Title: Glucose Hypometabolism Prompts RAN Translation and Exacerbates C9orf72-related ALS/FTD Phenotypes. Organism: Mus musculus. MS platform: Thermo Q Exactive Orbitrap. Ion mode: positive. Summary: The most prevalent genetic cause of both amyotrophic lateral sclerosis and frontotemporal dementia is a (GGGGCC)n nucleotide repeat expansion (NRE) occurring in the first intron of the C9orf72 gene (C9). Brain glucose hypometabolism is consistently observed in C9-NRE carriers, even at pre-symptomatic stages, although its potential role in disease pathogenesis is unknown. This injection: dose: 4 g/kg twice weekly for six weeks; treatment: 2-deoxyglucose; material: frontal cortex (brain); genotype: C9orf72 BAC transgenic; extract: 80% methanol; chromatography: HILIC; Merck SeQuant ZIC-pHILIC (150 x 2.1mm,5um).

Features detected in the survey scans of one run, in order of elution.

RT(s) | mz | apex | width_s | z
637 | 186.185 | 7.6e4 | 16 | -
637 | 272.170 | 6.6e4 | 11 | -
637 | 109.076 | 5.5e4 | 35 | -
637 | 265.069 | 5.1e4 | 12 | -
637 | 126.091 | 4.1e4 | 21 | -
637 | 104.043 | 3.5e4 | 6 | -
638 | 442.168 | 9.4e4 | 11 | -
638 | 362.131 | 6.5e4 | 11 | -
638 | 288.118 | 6.4e4 | 17 | -
638 | 301.186 | 4.9e4 | 9 | -
638 | 135.055 | 4.9e4 | 21 | -
638 | 312.177 | 4.0e4 | 11 | -
638 | 119.060 | 3.7e4 | 27 | -
638 | 150.058 | 3.7e4 | 16 | -
638 | 156.101 | 3.4e4 | 17 | -
638 | 111.091 | 3.3e4 | 13 | -
638 | 185.103 | 3.2e4 | 9 | -
638 | 125.090 | 3.2e4 | 11 | -
638 | 131.117 | 3.0e4 | 11 | -
639 | 165.050 | 2.1e5 | 31 | -
639 | 173.020 | 9.4e4 | 11 | -
639 | 150.076 | 8.2e4 | 11 | -
639 | 220.081 | 7.5e4 | 7 | -
639 | 343.163 | 6.7e4 | 24 | -
639 | 204.134 | 6.4e4 | 12 | -
639 | 128.081 | 5.8e4 | 18 | -
639 | 556.131 | 5.1e4 | 6 | -
639 | 170.081 | 5.0e4 | 21 | -
639 | 152.081 | 4.8e4 | 12 | -
639 | 230.139 | 4.6e4 | 13 | -
639 | 157.097 | 4.4e4 | 19 | -
639 | 288.064 | 4.4e4 | 11 | -
639 | 319.125 | 4.1e4 | 9 | -
639 | 333.062 | 4.0e4 | 9 | -
640 | 427.150 | 1.4e5 | 13 | -
640 | 195.002 | 1.1e5 | 13 | -
640 | 254.018 | 9.8e4 | 11 | -
640 | 578.114 | 8.0e4 | 9 | -
640 | 140.001 | 7.0e4 | 21 | -
640 | 646.172 | 7.0e4 | 5 | -
640 | 88.112 | 6.0e4 | 18 | -
640 | 401.213 | 5.7e4 | 11 | -
640 | 329.004 | 5.1e4 | 49 | -
640 | 879.169 | 4.2e4 | 9 | -
640 | 160.096 | 4.0e4 | 25 | -
640 | 146.092 | 3.9e4 | 23 | -
640 | 154.086 | 3.2e4 | 16 | -
640 | 188.127 | 2.9e4 | 10 | -
641 | 132.071 | 2.2e5 | 16 | -
641 | 218.149 | 1.4e5 | 10 | -
641 | 453.099 | 1.4e5 | 11 | -
641 | 216.054 | 1.3e5 | 11 | -
641 | 294.040 | 1.0e5 | 10 | -
641 | 146.081 | 8.2e4 | 21 | -
641 | 217.060 | 7.7e4 | 12 | -
641 | 289.035 | 5.9e4 | 6 | -
641 | 213.123 | 5.5e4 | 19 | -
641 | 216.077 | 5.0e4 | 10 | -
641 | 161.070 | 4.9e4 | 19 | -
641 | 228.231 | 4.6e4 | 12 | -
641 | 199.038 | 4.4e4 | 19 | -
641 | 122.060 | 4.1e4 | 23 | -
641 | 144.101 | 3.8e4 | 28 | -
641 | 115.050 | 3.4e4 | 22 | -
641 | 316.149 | 3.2e4 | 13 | -
641 | 225.053 | 2.6e4 | 8 | -
643 | 132.072 | 2.1e5 | 6 | -
643 | 156.069 | 1.4e5 | 17 | -
643 | 260.026 | 1.3e5 | 11 | -
643 | 205.060 | 9.7e4 | 10 | -
643 | 149.070 | 9.4e4 | 52 | -
643 | 124.075 | 6.2e4 | 25 | -
643 | 207.076 | 5.8e4 | 10 | -
643 | 198.168 | 5.5e4 | 28 | -
643 | 206.113 | 4.7e4 | 9 | -
643 | 125.107 | 4.4e4 | 14 | -
643 | 123.091 | 4.1e4 | 29 | -
643 | 276.165 | 3.8e4 | 12 | -
643 | 223.058 | 3.6e4 | 10 | -
643 | 153.102 | 3.2e4 | 8 | -
643 | 475.081 | 3.1e4 | 7 | -
643 | 98.060 | 2.7e4 | 16 | -
644 | 170.092 | 3.8e5 | 34 | -
644 | 132.082 | 2.5e5 | 29 | -
644 | 320.036 | 2.4e5 | 8 | -
644 | 163.053 | 1.8e5 | 28 | -
644 | 303.050 | 1.3e5 | 10 | -
644 | 172.115 | 1.1e5 | 25 | -
644 | 320.203 | 1.0e5 | 19 | -
644 | 473.118 | 1.0e5 | 8 | -
644 | 298.096 | 8.9e4 | 13 | -
644 | 318.176 | 7.9e4 | 11 | -
644 | 323.144 | 7.3e4 | 12 | -
644 | 262.141 | 6.7e4 | 10 | -
644 | 155.117 | 6.3e4 | 30 | -
644 | 304.095 | 5.9e4 | 11 | -
644 | 305.048 | 5.2e4 | 11 | -
644 | 192.065 | 5.2e4 | 7 | -
644 | 252.143 | 4.5e4 | 22 | -
644 | 134.071 | 4.0e4 | 13 | -
644 | 342.018 | 3.5e4 | 10 | -
645 | 112.087 | 4.7e5 | 98 | -
645 | 349.116 | 4.4e5 | 20 | 1
645 | 250.092 | 1.7e5 | 13 | -
645 | 231.064 | 1.5e5 | 8 | -
645 | 207.123 | 1.4e5 | 31 | -
645 | 270.107 | 1.3e5 | 10 | -
645 | 402.143 | 1.2e5 | 14 | -
645 | 139.050 | 8.7e4 | 22 | -
645 | 184.027 | 8.6e4 | 6 | -
645 | 136.075 | 8.3e4 | 16 | -
645 | 233.149 | 8.1e4 | 10 | -
645 | 84.081 | 7.1e4 | 19 | -
645 | 169.097 | 6.7e4 | 28 | -
645 | 365.104 | 6.4e4 | 11 | -
645 | 193.143 | 6.3e4 | 24 | -
645 | 319.039 | 6.3e4 | 11 | -
645 | 456.183 | 6.2e4 | 10 | -
645 | 236.112 | 5.1e4 | 19 | -
645 | 182.047 | 4.5e4 | 7 | -
645 | 392.286 | 3.8e4 | 21 | -
645 | 383.216 | 3.7e4 | 14 | -
645 | 84.057 | 3.5e4 | 16 | -
646 | 157.073 | 3.8e5 | 11 | -
646 | 198.084 | 3.4e5 | 7 | -
646 | 268.103 | 2.3e5 | 18 | -
646 | 88.039 | 2.2e5 | 12 | -
646 | 234.076 | 2.2e5 | 17 | -
646 | 252.107 | 1.9e5 | 12 | -
646 | 350.101 | 1.8e5 | 8 | -
646 | 164.091 | 1.4e5 | 16 | -
646 | 179.129 | 1.2e5 | 7 | -
646 | 270.147 | 1.1e5 | 8 | -
646 | 164.073 | 9.9e4 | 11 | -
646 | 128.107 | 9.2e4 | 34 | -
646 | 152.070 | 8.4e4 | 25 | -
646 | 389.176 | 8.0e4 | 10 | -
646 | 260.134 | 7.7e4 | 8 | -
646 | 279.118 | 7.6e4 | 19 | -
646 | 250.050 | 7.0e4 | 7 | -
646 | 169.985 | 6.2e4 | 24 | -
646 | 168.065 | 6.2e4 | 19 | -
646 | 180.113 | 6.0e4 | 8 | -
646 | 112.555 | 5.6e4 | 8 | -
646 | 140.070 | 4.9e4 | 28 | -
646 | 214.058 | 4.6e4 | 7 | -
646 | 330.072 | 4.1e4 | 5 | -
646 | 172.096 | 3.3e4 | 12 | -
647 | 263.111 | 3.8e5 | 10 | -
647 | 370.171 | 1.5e5 | 10 | -
647 | 121.068 | 1.4e5 | 6 | -
647 | 259.113 | 1.1e5 | 11 | -
647 | 150.013 | 1.0e5 | 7 | -
647 | 185.589 | 9.0e4 | 5 | -
647 | 239.138 | 8.9e4 | 14 | -
647 | 213.093 | 8.1e4 | 16 | -
647 | 177.099 | 6.9e4 | 5 | -
647 | 138.066 | 6.1e4 | 22 | -
647 | 320.090 | 5.9e4 | 12 | -
647 | 251.184 | 5.2e4 | 19 | -
647 | 304.174 | 4.5e4 | 30 | -
649 | 309.128 | 2.3e5 | 13 | -
649 | 711.067 | 1.9e5 | 8 | -
649 | 715.061 | 1.8e5 | 8 | -
649 | 113.071 | 1.6e5 | 14 | -
649 | 279.100 | 1.4e5 | 38 | -
649 | 709.070 | 1.2e5 | 7 | -
649 | 158.117 | 1.1e5 | 28 | -
649 | 481.250 | 1.0e5 | 6 | -
649 | 148.042 | 9.2e4 | 8 | -
649 | 356.155 | 8.8e4 | 11 | -
649 | 322.105 | 8.6e4 | 10 | -
649 | 200.102 | 6.6e4 | 8 | -
649 | 72.081 | 6.4e4 | 23 | -
649 | 209.986 | 5.9e4 | 7 | -
649 | 161.092 | 4.9e4 | 14 | -
650 | 713.064 | 2.0e5 | 8 | -
650 | 76.075 | 1.7e5 | 25 | -
650 | 717.058 | 1.3e5 | 6 | -
650 | 132.065 | 1.0e5 | 22 | -
650 | 162.075 | 8.6e4 | 18 | -
650 | 563.123 | 8.1e4 | 5 | -
650 | 138.091 | 7.7e4 | 17 | -
650 | 173.091 | 7.7e4 | 25 | -
650 | 156.138 | 6.6e4 | 42 | -
650 | 360.149 | 6.5e4 | 16 | -
650 | 400.242 | 6.4e4 | 13 | -
650 | 122.027 | 6.1e4 | 17 | -
650 | 127.050 | 4.1e4 | 19 | -
651 | 399.128 | 1.8e5 | 7 | -
651 | 198.010 | 1.2e5 | 13 | -
651 | 504.023 | 1.1e5 | 8 | -
651 | 717.112 | 7.4e4 | 11 | -
651 | 536.163 | 7.0e4 | 42 | -
651 | 341.027 | 6.9e4 | 16 | -
651 | 392.032 | 6.9e4 | 6 | -
651 | 179.063 | 6.7e4 | 25 | -
651 | 219.097 | 6.6e4 | 10 | -
652 | 452.042 | 2.8e5 | 6 | -
652 | 588.190 | 1.2e5 | 7 | -
653 | 184.057 | 4.2e5 | 16 | -
653 | 184.091 | 2.2e5 | 14 | -
653 | 199.180 | 9.9e4 | 27 | -
653 | 97.027 | 8.1e4 | 7 | -
653 | 325.105 | 7.3e4 | 11 | -
653 | 318.201 | 4.2e4 | 8 | -
653 | 530.020 | 3.5e4 | 7 | -
655 | 553.117 | 2.2e5 | 12 | -
655 | 98.983 | 2.0e5 | 13 | -
655 | 86.096 | 2.0e5 | 433 | -
655 | 87.016 | 1.2e5 | 12 | -
655 | 714.200 | 4.8e4 | 11 | -
655 | 71.072 | 2.9e4 | 10 | -
656 | 166.026 | 3.8e5 | 14 | -
656 | 878.196 | 1.4e5 | 8 | 1
656 | 389.120 | 8.9e4 | 6 | -
656 | 97.027 | 8.8e4 | 5 | -
656 | 186.184 | 8.6e4 | 11 | -
656 | 425.043 | 3.5e4 | 25 | -
657 | 263.049 | 4.3e5 | 17 | -
657 | 348.091 | 2.8e5 | 13 | -
657 | 389.344 | 9.7e4 | 33 | -
657 | 541.145 | 9.6e4 | 11 | -
657 | 315.141 | 7.8e4 | 13 | -
657 | 97.039 | 3.5e4 | 8 | -
658 | 264.054 | 2.5e5 | 16 | -
658 | 140.010 | 2.0e5 | 16 | -
658 | 184.139 | 1.4e5 | 13 | -
658 | 142.049 | 3.3e4 | 17 | -
659 | 195.122 | 2.3e5 | 69 | -
659 | 84.064 | 2.0e5 | 153 | -
659 | 184.099 | 1.5e5 | 14 | -
659 | 187.080 | 1.5e5 | 14 | -
659 | 288.074 | 1.1e5 | 7 | -
659 | 184.132 | 7.8e4 | 7 | -
659 | 169.079 | 7.8e4 | 13 | -
661 | 340.027 | 4.3e5 | 26 | -
661 | 218.113 | 3.3e5 | 17 | -
661 | 339.107 | 1.6e5 | 10 | -
661 | 415.193 | 8.9e4 | 10 | -
661 | 139.086 | 6.9e4 | 22 | -
661 | 327.007 | 6.8e4 | 19 | -
661 | 371.055 | 6.3e4 | 14 | -
661 | 161.117 | 5.7e4 | 13 | -
661 | 105.110 | 3.0e4 | 10 | -
662 | 175.082 | 4.4e5 | 12 | -
662 | 215.102 | 3.0e5 | 11 | -
662 | 194.117 | 2.0e5 | 435 | -
662 | 222.028 | 1.0e5 | 6 | -
662 | 132.071 | 8.6e4 | 7 | -
662 | 610.182 | 2.9e4 | 12 | -
663 | 156.042 | 3.2e5 | 12 | -
663 | 336.139 | 2.5e5 | 12 | -
663 | 198.075 | 1.3e5 | 10 | -
663 | 233.125 | 1.2e5 | 10 | -
663 | 677.133 | 8.5e4 | 10 | -
663 | 184.124 | 6.4e4 | 11 | -
663 | 151.086 | 6.2e4 | 10 | -
663 | 173.128 | 3.4e4 | 11 | -
664 | 655.152 | 4.6e5 | 10 | 1
664 | 219.097 | 3.4e5 | 20 | -
664 | 290.079 | 3.2e5 | 16 | 1
664 | 233.112 | 2.5e5 | 12 | -
664 | 162.021 | 2.0e5 | 5 | -
664 | 798.237 | 1.1e5 | 6 | -
664 | 270.099 | 1.1e5 | 12 | -
664 | 136.075 | 8.2e4 | 7 | -
664 | 193.143 | 7.2e4 | 18 | -
664 | 185.115 | 7.1e4 | 25 | -
664 | 200.022 | 6.3e4 | 11 | -
664 | 314.950 | 5.9e4 | 6 | -
664 | 284.032 | 5.5e4 | 7 | -
664 | 402.143 | 5.3e4 | 7 | -
664 | 113.107 | 5.0e4 | 24 | -
664 | 150.112 | 3.6e4 | 13 | -
664 | 161.091 | 2.9e4 | 10 | -
665 | 513.137 | 2.6e5 | 17 | 1
665 | 239.138 | 9.4e4 | 12 | -
665 | 186.123 | 6.5e4 | 15 | -
665 | 204.122 | 5.8e4 | 10 | -
665 | 962.233 | 5.7e4 | 5 | -
665 | 128.081 | 5.7e4 | 8 | -
665 | 115.063 | 2.7e4 | 12 | -
665 | 112.039 | 2.6e4 | 14 | -
665 | 257.148 | 2.5e4 | 11 | -
667 | 386.066 | 8.1e4 | 10 | -
667 | 164.143 | 7.3e4 | 11 | -
667 | 76.020 | 5.3e4 | 15 | -
667 | 217.106 | 3.3e4 | 13 | -
667 | 387.064 | 3.1e4 | 6 | -
668 | 77.021 | 2.8e5 | 14 | -
668 | 291.064 | 2.8e5 | 10 | -
668 | 84.044 | 2.2e5 | 7 | -
668 | 366.143 | 1.3e5 | 11 | -
668 | 181.162 | 1.1e5 | 19 | -
668 | 142.032 | 1.0e5 | 14 | -
668 | 119.089 | 9.9e4 | 8 | -
668 | 228.195 | 7.4e4 | 10 | -
668 | 922.254 | 7.1e4 | 8 | -
668 | 165.113 | 6.4e4 | 12 | -
668 | 84.042 | 6.1e4 | 8 | -
668 | 176.091 | 3.3e4 | 8 | -
668 | 653.122 | 3.3e4 | 11 | -
668 | 125.107 | 2.8e4 | 13 | -
668 | 77.272 | 2.4e4 | 7 | -
669 | 76.021 | 1.7e5 | 11 | -
669 | 245.058 | 1.4e5 | 12 | -
669 | 302.133 | 8.6e4 | 6 | -
669 | 405.197 | 7.9e4 | 7 | -
669 | 228.231 | 5.8e4 | 10 | -
669 | 116.016 | 5.0e4 | 6 | -
669 | 279.117 | 5.0e4 | 13 | -
669 | 158.165 | 4.8e4 | 8 | -
669 | 131.118 | 4.5e4 | 4 | -
669 | 252.143 | 3.0e4 | 12 | -
669 | 160.096 | 2.7e4 | 8 | -
669 | 161.070 | 2.6e4 | 8 | -
669 | 150.058 | 2.5e4 | 10 | -
670 | 308.050 | 9.2e4 | 7 | -
670 | 313.113 | 7.7e4 | 11 | -
670 | 155.117 | 6.9e4 | 13 | -
670 | 227.060 | 4.5e4 | 11 | -
671 | 138.054 | 9.7e4 | 7 | -
671 | 150.054 | 9.0e4 | 7 | -
671 | 301.051 | 7.9e4 | 7 | -
671 | 157.073 | 5.5e4 | 4 | -
671 | 157.097 | 5.4e4 | 7 | -
671 | 238.091 | 5.3e4 | 11 | -
671 | 275.170 | 4.4e4 | 9 | -
673 | 384.149 | 1.3e5 | 14 | -
673 | 140.001 | 7.0e4 | 17 | -
673 | 400.242 | 6.5e4 | 20 | -
673 | 348.042 | 6.1e4 | 27 | -
673 | 335.062 | 6.0e4 | 7 | -
673 | 261.154 | 5.8e4 | 10 | -
673 | 126.091 | 3.1e4 | 15 | -
673 | 109.076 | 2.7e4 | 7 | -
674 | 229.227 | 2.2e5 | 464 | -
674 | 185.164 | 1.3e5 | 54 | -
674 | 659.136 | 9.5e4 | 6 | -
674 | 247.128 | 8.8e4 | 9 | -
674 | 174.127 | 7.1e4 | 16 | -
674 | 199.118 | 6.4e4 | 5 | -
674 | 541.159 | 6.2e4 | 12 | -
674 | 145.985 | 5.2e4 | 8 | -
674 | 290.170 | 5.1e4 | 6 | -
675 | 206.151 | 1.4e5 | 8 | -
675 | 219.133 | 1.1e5 | 8 | -
675 | 345.104 | 6.3e4 | 12 | -
676 | 279.154 | 3.2e5 | 22 | -
676 | 107.070 | 2.8e5 | 439 | -
676 | 282.117 | 1.9e5 | 11 | -
676 | 352.053 | 1.3e5 | 30 | -
676 | 124.058 | 1.2e5 | 24 | -
676 | 191.102 | 1.2e5 | 8 | -
676 | 130.058 | 1.1e5 | 8 | -
676 | 394.148 | 9.1e4 | 12 | -
676 | 144.065 | 8.6e4 | 4 | -
676 | 122.060 | 5.2e4 | 8 | -
676 | 123.091 | 5.0e4 | 8 | -
676 | 319.149 | 4.9e4 | 15 | -
677 | 249.107 | 1.8e5 | 7 | -
677 | 247.093 | 1.8e5 | 9 | -
677 | 298.955 | 1.2e5 | 7 | -
677 | 110.060 | 1.2e5 | 15 | -
677 | 155.081 | 8.8e4 | 51 | -
677 | 103.062 | 5.2e4 | 12 | -
678 | 131.047 | 2.7e5 | 11 | -
678 | 131.162 | 2.0e5 | 430 | -
678 | 166.097 | 1.2e5 | 61 | -
678 | 466.123 | 5.5e4 | 9 | -
678 | 75.031 | 5.3e4 | 14 | -
680 | 125.071 | 4.3e5 | 48 | -
680 | 192.023 | 2.6e5 | 14 | -
680 | 347.227 | 1.7e5 | 14 | -
681 | 359.147 | 3.1e5 | 19 | -
681 | 158.096 | 2.2e5 | 278 | -
681 | 333.059 | 2.0e5 | 12 | -
681 | 226.037 | 1.8e5 | 12 | -
681 | 85.028 | 1.7e5 | 9 | -
681 | 508.108 | 1.1e5 | 11 | -
681 | 139.050 | 8.8e4 | 16 | -
681 | 97.076 | 4.0e4 | 15 | -
682 | 170.042 | 2.8e5 | 13 | -
682 | 232.081 | 1.3e5 | 9 | -
682 | 177.032 | 1.3e5 | 21 | -
682 | 480.112 | 1.0e5 | 11 | -
682 | 227.033 | 9.2e4 | 11 | -
682 | 293.083 | 8.8e4 | 9 | -
682 | 133.073 | 8.7e4 | 17 | -
682 | 317.082 | 7.3e4 | 13 | -
683 | 204.086 | 4.2e5 | 11 | -
683 | 174.127 | 1.2e5 | 19 | -
683 | 345.083 | 1.0e5 | 12 | -
683 | 342.068 | 8.7e4 | 8 | -
684 | 306.074 | 3.2e5 | 28 | -
684 | 306.128 | 1.3e5 | 17 | -
684 | 80.049 | 1.1e5 | 7 | -
684 | 383.037 | 8.9e4 | 8 | -
684 | 351.138 | 8.8e4 | 8 | -
